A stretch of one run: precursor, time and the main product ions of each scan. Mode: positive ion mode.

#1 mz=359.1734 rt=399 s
# m/e;RA
359.1712;100
156.0346;11
278.1488;6
228.0573;6
299.9083;4
337.2026;3
228.8115;3
131.0007;2
311.0633;2
300.3742;2
81.0669;2
177.0138;2
329.9122;2
147.0373;2
301.7888;2
337.2653;2
306.0190;2
117.0142;2
197.1273;2
290.8709;2
300.9028;2
309.0313;2
79.0538;2
338.9138;2
200.0407;2
153.0241;1
219.0197;1
259.9371;1

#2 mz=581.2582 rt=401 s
# m/e;RA
581.2587;100
355.1410;11
395.1667;7
337.1107;6
209.0792;4
422.2505;4
227.1438;4
474.8206;4
502.8103;4
504.0207;4
431.3661;3
173.0101;3
573.3182;3
169.0452;3
299.8988;3
316.8407;3
356.1354;3
419.8340;3
496.4667;3
500.4494;3
327.7905;3
468.7706;3
218.0722;3
338.9924;3
398.8690;3
400.8573;3
487.9916;3
553.7767;3

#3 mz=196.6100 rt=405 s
# m/e;RA
170.0410;100
174.9747;65
179.0469;53
170.0025;36
161.0436;33
173.0460;33
175.9705;30
193.0429;24
172.8567;23
156.9607;22
184.0521;21
195.0748;21
193.0116;20
74.9348;19
170.1404;19
185.0577;19
189.1849;18
194.0446;17
169.9314;17
105.0314;15
193.9808;14
193.1029;13
133.9663;13
163.1046;9

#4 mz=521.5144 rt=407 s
# m/e;RA
184.0737;100
507.4968;16
337.2753;15
504.2678;14
185.0761;13
265.0099;11
320.8918;10
386.9786;10
140.9861;9
515.0472;9
175.9857;9
510.4952;9
396.8322;9
329.3886;8
483.3531;8
473.9067;8
263.2354;8
392.8606;8
451.4913;7
118.9080;7
275.2350;7
372.8183;7
480.9792;7
489.5155;7
516.9930;7
304.8810;7
352.8759;7
395.4710;7

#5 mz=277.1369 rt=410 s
# m/e;RA
277.1384;100
156.0375;13
149.0110;9
234.9503;7
254.9558;5
131.0007;5
252.9579;5
236.9367;4
173.0140;3
240.1008;3
181.0276;3
201.9207;3
167.0163;3
180.9484;3
275.0746;2
214.8650;2
216.9655;2
150.0179;2
180.0977;2
80.0556;2
216.9403;2
229.9918;2
133.0950;2
183.0096;2
272.9304;2
177.0027;2
122.1010;2
128.0390;2

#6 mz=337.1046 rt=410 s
# m/e;RA
337.1027;100
312.9057;20
149.1330;17
269.9071;11
220.9413;11
151.1533;10
192.0006;10
270.9436;10
285.0496;10
285.9105;10
322.2178;10
263.0376;9
243.2089;9
310.8697;9
196.0592;8
81.0676;8
236.1700;8
193.1555;8
286.8803;8
314.9282;8
298.1495;7
326.9155;7
306.9797;5
240.8645;5
299.9305;5

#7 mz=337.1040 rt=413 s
# m/e;RA
337.1021;100
308.8982;17
186.0541;10
288.8647;8
299.9009;7
317.0880;7
294.9140;6
326.9175;6
315.9294;6
335.2152;6
84.9593;5
294.0294;5
304.2141;5
260.9173;5
298.3682;5
313.8748;5
316.8842;5
297.8957;5
243.9413;4
317.9455;4
168.9510;4
244.0240;4
224.9701;4
317.8889;4
326.0449;3
291.8949;3
290.8994;3

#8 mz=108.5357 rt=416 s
# m/e;RA
87.0050;100
96.0087;81
95.1237;44
97.9908;25

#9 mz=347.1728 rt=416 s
# m/e;RA
347.1717;100
131.0036;16
156.0321;16
167.0205;11
263.9971;11
177.0159;10
229.0621;10
213.0108;9
164.1551;8
101.0219;8
281.8961;8
345.2513;8
330.3922;7
288.8575;7
315.1116;7
147.0826;7
338.0769;7
237.0661;6
284.8822;6
191.0344;6
317.8543;6
209.9584;5
337.1941;5
142.9638;5
111.1195;5
149.0125;5
218.9872;5
230.0815;5

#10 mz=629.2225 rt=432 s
# m/e;RA
569.2062;100
629.2277;97
541.2142;39
468.1858;29
570.2173;24
571.2115;20
454.1576;20
439.1421;18
485.1801;17
481.8762;17
543.2086;17
542.2154;14
561.7546;14
503.4731;14
442.1898;14
467.1694;13
469.1848;13
443.1670;12
601.2065;12
459.1949;11
541.7134;11
535.8105;11
553.2136;11
479.8032;11
229.0801;10
428.1817;10
517.8071;10
469.5722;10

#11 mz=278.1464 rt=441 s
# m/e;RA
278.1453;100
156.0345;33
149.0131;29
203.0261;26
167.0255;24
147.0329;23
148.1160;17
213.9245;14
254.9520;13
191.9960;12
254.9239;12
229.9931;12
91.0519;11
165.0557;11
235.9459;11
81.0647;11
221.1139;11
248.9391;11
83.0838;10
266.9963;10
271.9326;10
274.9392;10
151.0177;9
158.9982;9
206.1215;9
232.9345;9
83.0725;8
163.0701;8

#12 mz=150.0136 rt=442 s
# m/e;RA
150.0131;100
86.9920;11
132.0059;8
105.0331;7

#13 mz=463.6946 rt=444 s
# m/e;RA
335.2554;100
463.6914;67
130.0466;36
336.2637;35
335.2194;28
263.2023;22
459.2211;22
252.0974;20
323.0583;18
285.1005;18
76.0106;17
201.0562;17
140.0279;16
149.1288;16
355.2246;16
422.8514;16
381.7707;16
385.0128;16
448.6749;15
404.2610;15
435.9401;15
383.1646;14
368.8772;14
93.0658;13
272.9960;13
290.8875;13
386.3223;13
431.8522;13

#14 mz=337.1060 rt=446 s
# m/e;RA
337.1050;100
251.0606;11
335.2635;11
314.9157;10
292.9429;9
321.8992;8
227.1347;8
262.8996;8
271.9098;8
308.9128;8
327.9160;8
295.0444;8
307.9046;7
145.0940;7
280.0240;7
299.1643;7
259.1078;6
334.8479;6
109.1007;6
255.2169;6
311.9048;6
276.9462;6
285.0405;6
272.8865;5
298.8874;5
327.1624;5
276.9256;5
260.9236;5

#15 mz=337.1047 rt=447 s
# m/e;RA
337.1075;100
335.2561;38
308.9134;19
268.8793;13
279.8811;11
315.3628;10
240.1195;10
254.8836;10
304.3449;10
305.8847;9
289.3431;8
297.8618;8
335.2263;8
294.0918;8
303.6708;8
175.1457;7
271.9141;7
276.9394;7
328.9216;7
224.1067;6
277.1786;6
259.0501;6
276.8778;6
259.0866;5
290.8916;5
330.8981;5
219.0604;4

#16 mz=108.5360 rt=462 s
# m/e;RA
87.0063;100
96.0097;92
92.1160;50
105.0135;50

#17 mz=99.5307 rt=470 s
# m/e;RA
97.0287;100
88.0238;97
97.0005;93
96.0048;76

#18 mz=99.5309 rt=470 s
# m/e;RA
97.0094;100
87.0016;82
88.0035;31

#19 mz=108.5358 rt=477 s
# m/e;RA
96.0105;100
87.0030;83
106.0126;47
93.0190;41

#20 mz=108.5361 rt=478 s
# m/e;RA
87.0012;100
97.0322;94
95.0991;86
99.0104;83
77.9963;80
90.9490;60
96.9939;46

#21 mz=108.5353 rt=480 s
# m/e;RA
96.0086;100
87.0037;39
106.0370;21
98.9509;12

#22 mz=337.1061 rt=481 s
# m/e;RA
337.1025;100
290.9006;22
326.8867;19
252.9133;16
313.9291;14
291.1263;13
258.9034;13
183.9447;13
297.8961;12
288.8888;12
186.0914;11
89.0616;11
210.9211;11
83.0825;10
289.0981;10
182.8565;10
151.1160;10
313.9160;10
318.8216;9
166.1583;9
296.9015;8
293.0282;8
123.1121;8
328.9162;8
335.2570;7
109.0947;7
312.9024;7
259.8720;6

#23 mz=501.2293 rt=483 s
# m/e;RA
501.2295;100
451.2076;55
337.2067;38
238.9989;27
236.1479;19
172.9558;18
468.0310;18
179.0013;17
454.8678;17
473.2003;17
321.2203;16
338.2097;16
370.2460;16
374.2989;16
415.2024;16
433.1899;16
218.9975;16
448.7366;16
99.9885;15
498.2532;15
341.8725;15
355.2135;15
212.0944;14
371.7872;14
200.9581;14
200.9937;14
362.9136;14
263.1517;13

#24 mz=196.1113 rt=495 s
# m/e;RA
196.1086;100
174.9695;52
167.0243;38
179.0446;38
192.9841;28
193.0574;27
130.9997;21
149.0137;18
121.0971;15
172.1013;14
177.1672;13
81.0690;12
122.1127;12
150.0199;12
149.1340;12
151.1446;12
159.1196;12
148.9858;11
170.0378;11
173.1343;11
91.0524;10
74.9291;10
95.0831;10
172.9665;9
178.0849;9
98.9759;9
155.0882;8
176.9771;8

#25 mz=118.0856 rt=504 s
# m/e;RA
118.0883;100
98.9754;11
115.5243;6
106.5170;5

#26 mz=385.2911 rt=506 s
# m/e;RA
385.2929;100
309.0984;7
341.0667;5
366.0934;5
314.8877;4
348.8775;4
227.1300;3
250.0149;3
362.9533;3
140.9596;3
326.9510;3
297.8393;3
336.1825;3
133.0879;3
160.0031;3
259.0876;3
374.8754;3
324.0964;3
361.8861;3
209.9553;2
272.9490;2
299.9149;2
177.1592;2
180.9172;2
297.1095;2
361.0312;2
378.8675;2
262.9141;2

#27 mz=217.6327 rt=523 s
# m/e;RA
206.1253;100
167.0221;42
150.0165;35
149.0160;31
197.1187;27
121.0982;16
131.0013;16
145.1041;15
182.0555;14
95.0850;12
200.9275;12
81.0676;12
107.0815;12
123.1186;12
86.9775;11
193.0564;11
198.8727;11
101.9922;10
148.9685;10
177.1554;10
153.1269;10
105.0323;9
133.1014;9
153.9390;9
74.9321;8
133.9154;8
215.0609;8
116.9774;8

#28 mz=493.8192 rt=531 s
# m/e;RA
493.8216;100
479.8234;5
366.7426;5
423.7717;4
276.1749;3
295.6849;2
338.2173;2
310.6966;2
282.1461;2
491.2249;2
310.2002;2
415.8520;2
163.7971;2
297.7062;2
259.0922;2
300.7719;2
437.8490;2
465.0888;2
290.6847;2
350.3333;2
227.0707;2
323.0597;2
227.1180;2
255.1499;2
430.2878;2
455.4625;2
300.1551;2
370.7651;2

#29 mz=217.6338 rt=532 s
# m/e;RA
206.1238;100
197.1202;75
149.0124;50
167.0217;34
131.0008;28
206.0177;12
81.0677;10
92.0609;10
96.9379;10
195.0526;10
169.1088;10
175.0186;9
190.1538;9
80.0578;8
183.0344;8
132.9472;8
193.0538;8
208.1166;8
195.0013;7
211.0770;7
85.0642;7
148.1156;7
197.0915;7
119.0820;6
124.1137;6
134.9948;6
151.0242;6
198.1227;6

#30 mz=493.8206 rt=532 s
# m/e;RA
493.8187;100
270.1466;6
322.2823;6
394.7647;6
291.0877;5
473.0927;5
225.1404;5
386.3487;5
446.8499;5
273.8548;5
387.8340;5
134.8807;5
292.6887;5
378.8027;5
456.3337;5
377.2774;4
473.3116;4
309.6827;4
379.2231;4
436.8249;4
486.2832;4
223.1426;4
229.0768;4
281.0692;4
350.8566;4
399.9605;4
415.9461;4
417.3103;4

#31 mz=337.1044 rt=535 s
# m/e;RA
337.1032;100
335.1418;30
225.0362;24
317.1788;23
185.0995;20
174.9985;20
189.0026;19
191.0007;19
335.1951;19
294.9236;19
277.0967;18
290.8939;18
177.0052;15
299.9040;15
317.8948;14
324.9632;14
195.0383;14
123.1074;13
125.9831;13
158.9933;13
218.9188;13
131.0047;12
216.0255;12
308.9545;12
316.6779;12
185.0282;11
128.0390;11
280.0950;11

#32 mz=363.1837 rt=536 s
# m/e;RA
335.1867;100
317.1808;100
256.9133;10
168.0942;10
293.0963;10
299.9073;9
360.8704;9
189.0449;8
267.1591;8
320.1766;8
358.2008;8
345.8831;7
174.9866;7
303.2007;7
320.8853;7
361.2735;7
177.1021;7
339.8707;7
204.1016;6
317.1017;6
335.8398;6
343.0241;6
350.0984;6
334.9501;6
317.3538;6
318.1744;6
248.8608;6
145.0255;5

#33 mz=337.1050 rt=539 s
# m/e;RA
337.1076;100
275.7032;20
277.0978;12
255.0468;12
335.2019;12
213.0012;11
303.1169;11
195.0142;10
304.1825;10
278.9109;10
308.9074;10
317.1864;9
132.9772;9
242.9246;8
302.8981;8
223.1326;8
243.9898;8
174.9729;7
280.0849;7
175.0256;6
295.2116;6
330.2295;6
243.0332;5
183.0235;4

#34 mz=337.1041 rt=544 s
# m/e;RA
337.1074;100
226.8909;13
334.9784;11
292.9071;10
335.1290;10
300.9009;9
318.7036;9
308.9051;8
312.9308;8
159.9676;8
218.9554;8
234.8659;7
143.0393;7
266.9416;7
313.9226;7
272.8839;6
295.9169;5
293.2090;5
320.9615;5
292.8299;4

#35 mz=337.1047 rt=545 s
# m/e;RA
337.1031;100
233.9051;15
315.3624;15
212.9193;14
335.1204;12
306.8962;12
266.1018;11
279.0785;10
253.0553;10
172.9521;9
256.8886;9
278.2541;9
322.0691;7
297.8723;7
191.0418;5

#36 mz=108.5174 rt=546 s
# m/e;RA
98.0091;100
96.0094;80
88.0236;43
100.0298;32

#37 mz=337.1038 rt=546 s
# m/e;RA
337.1051;100
316.3709;19
308.9031;18
329.1994;16
292.9541;15
295.0789;14
293.8156;14
314.9406;13
271.8918;12
310.8304;11
311.6756;11
198.9337;10
211.1499;10
302.1113;10
324.0077;10
208.0901;8
144.0103;8
266.9590;8
321.8909;8
324.3945;8
183.0713;6
276.9014;6
313.8997;5

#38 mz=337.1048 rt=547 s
# m/e;RA
337.1011;100
335.1923;23
290.8991;23
288.8944;14
296.8986;13
229.9907;12
301.2602;12
311.8885;12
272.8911;11
313.8724;11
208.9736;11
303.9229;11
335.3765;10
172.9451;10
230.0190;10
255.1470;10
270.9202;10
123.1184;9
274.8980;8
278.2479;8
313.9550;8
125.9890;7
308.9026;7
311.0015;7
326.9201;7
242.9240;7
273.0689;7
328.9236;7

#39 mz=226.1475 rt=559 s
# m/e;RA
212.1346;100
149.0115;77
167.0211;59
203.1323;45
131.0016;24
85.0982;19
194.1246;19
214.1334;11
117.9802;10
196.0834;9
172.0240;9
203.2487;9
186.1086;8
221.1456;8
201.0900;8
109.1005;8
116.9693;8
148.9878;8
168.0283;7
213.0563;7
99.1138;7
142.9936;7
81.0672;6
84.9593;6
205.9898;6
215.1346;6
95.0834;5
130.9807;5

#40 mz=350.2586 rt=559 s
# m/e;RA
350.2603;100
331.2188;22
167.0225;11
313.2114;9
131.0002;8
239.2347;8
331.2813;6
109.1008;6
223.0497;4
295.1931;4
338.8874;4
99.0632;4
317.8724;3
149.0091;3
214.7764;3
312.9185;3
93.0379;3
327.1696;3
262.8740;3
313.2844;3
346.8535;3
152.0603;3
332.2857;3
336.2140;3
112.0304;2
121.0291;2
137.1336;2
236.1599;2

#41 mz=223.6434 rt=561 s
# m/e;RA
212.1349;100
203.1294;68
167.0235;27
221.1424;23
142.9790;19
149.0126;15
177.9578;13
219.0744;11
74.9737;11
181.0005;10
194.1154;10
130.9991;9
205.1188;9
133.0154;8
197.0489;8
201.0029;8
172.9638;8
165.1637;7
184.9832;7
220.9501;7
136.0503;7
179.0535;6
200.9750;6
95.0838;5
102.9805;5
141.9604;5
161.9719;4

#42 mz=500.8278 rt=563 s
# m/e;RA
500.8301;100
486.8297;3
435.2852;3
373.7408;3
318.1656;3
487.3317;3
322.2014;3
430.3009;3
317.2030;2
331.2015;2
374.2506;2
86.0980;2
353.8085;2
470.7586;2
218.1191;2
221.1066;2
270.1780;2
420.8314;2
298.1973;1
358.7321;1
492.3451;1
370.7657;1
410.3269;1
431.2661;1
152.1792;1
351.2158;1
352.7251;1
147.9812;1

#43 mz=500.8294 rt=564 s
# m/e;RA
500.8287;100
486.8365;3
317.2029;3
373.7467;3
297.6978;2
430.2988;2
430.7847;2
322.1936;2
487.3307;2
284.1759;2
378.7381;2
402.2802;1
322.7000;1
301.1461;1
374.7742;1
423.2254;1
270.1736;1
344.7056;1
308.1974;1
340.2166;1
443.8002;1
380.2111;1
227.1226;1
497.4207;1
486.1794;1
300.1573;1
302.6898;1
317.1775;1

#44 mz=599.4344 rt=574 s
# m/e;RA
337.2057;100
338.2099;23
355.2154;18
599.4321;14
319.1968;11
339.2058;5
355.1827;3

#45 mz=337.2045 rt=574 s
# m/e;RA
319.1951;100
257.1022;97
308.9085;86
131.0016;73
217.0170;73
185.0313;68
169.9790;63
186.9980;56
200.0047;54
227.0545;54
178.0872;51
221.0632;51
278.1670;46
240.0624;44
334.1537;44
153.9919;42
203.0193;42
207.1289;42
228.0909;41
239.0536;41
317.2345;41
335.1640;41
109.1029;39
130.9773;39
169.0172;37
170.9934;37
320.0540;37
174.9942;36

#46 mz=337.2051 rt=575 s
# m/e;RA
337.2040;100
335.1691;79
174.9905;75
314.7123;75
203.0298;61
188.9988;54
167.0328;42
121.0993;41
305.8806;41
319.1991;41
234.0864;39
146.9745;38
199.0037;35
215.0322;34
176.9774;32
224.9914;31
181.0041;29
219.0234;27
140.9843;26
155.0155;26
129.0533;25
201.0042;25
237.0593;24
239.0562;24
282.2822;24
275.1121;22
308.8966;22
310.0645;22

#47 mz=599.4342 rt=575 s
# m/e;RA
337.2042;100
355.2186;32
338.2036;27
319.1922;8
281.8846;7
341.2174;6
410.8411;6
337.1704;6
532.7717;5
173.1067;5
366.2958;5
552.0953;5
578.1561;5
286.1502;5
323.0353;5
346.3752;5
133.0755;4
330.3928;4
547.4108;4
550.7637;4
130.9905;4
267.1756;4
416.7957;4
432.8867;4
534.7769;4
547.6023;4
245.0787;4
420.0306;4

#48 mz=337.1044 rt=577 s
# m/e;RA
337.1005;100
146.0919;20
202.9640;18
257.9035;16
308.9014;14
174.9543;12
278.2452;11
330.8705;11
82.9971;10
324.9045;10
215.2674;10
241.2148;10
328.9254;9
331.2143;9
335.2049;9
327.1577;9
229.0847;8
329.9264;7
199.0217;7
327.0076;6
326.2700;6
327.0748;6
233.8718;5

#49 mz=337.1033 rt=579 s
# m/e;RA
337.1074;100
306.0997;15
293.8974;13
311.8762;12
126.0681;11
327.8788;11
231.9397;9
190.9122;9
255.2568;9
290.8923;9
318.9711;9
276.8945;8
224.0924;8
233.1875;8
269.0479;8
287.9496;8
298.9034;8
331.9203;8
332.8645;7
101.0591;7
252.8836;7
213.0530;6
335.1311;6
105.0687;6
277.2777;5
301.3016;4

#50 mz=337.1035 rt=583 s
# m/e;RA
337.1012;100
331.2137;19
252.1147;12
83.0195;11
328.9174;11
265.1842;10
194.1903;9
304.6748;9
145.1256;9
123.1132;9
213.0982;8
99.9864;7
314.0768;7
244.8780;7
245.1044;7
254.8745;6
292.8904;6
245.0105;5
270.8301;5
331.8704;5
309.9131;4

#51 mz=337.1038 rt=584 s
# m/e;RA
337.1061;100
299.8753;18
291.8897;11
154.0194;9
279.9388;9
282.6889;9
331.3858;9
125.1307;9
99.9885;8
226.0576;8
274.9179;7
297.8953;7
275.9148;7
111.1199;6
327.0308;6
153.1646;6
328.9031;6
332.8153;6
323.7375;6
335.0965;6
308.8368;5
185.0005;4
291.1419;3
329.8775;3

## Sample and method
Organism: Citrus sinensis
Mass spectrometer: maXis 4G
Preparation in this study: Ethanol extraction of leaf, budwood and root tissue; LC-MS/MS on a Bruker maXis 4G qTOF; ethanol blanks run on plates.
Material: Budwood
Genotype: rootstock Swingle
Disease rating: 3.5
Strain: Valencia scion
Extract: ethanol
Setting: orchard grove
Study: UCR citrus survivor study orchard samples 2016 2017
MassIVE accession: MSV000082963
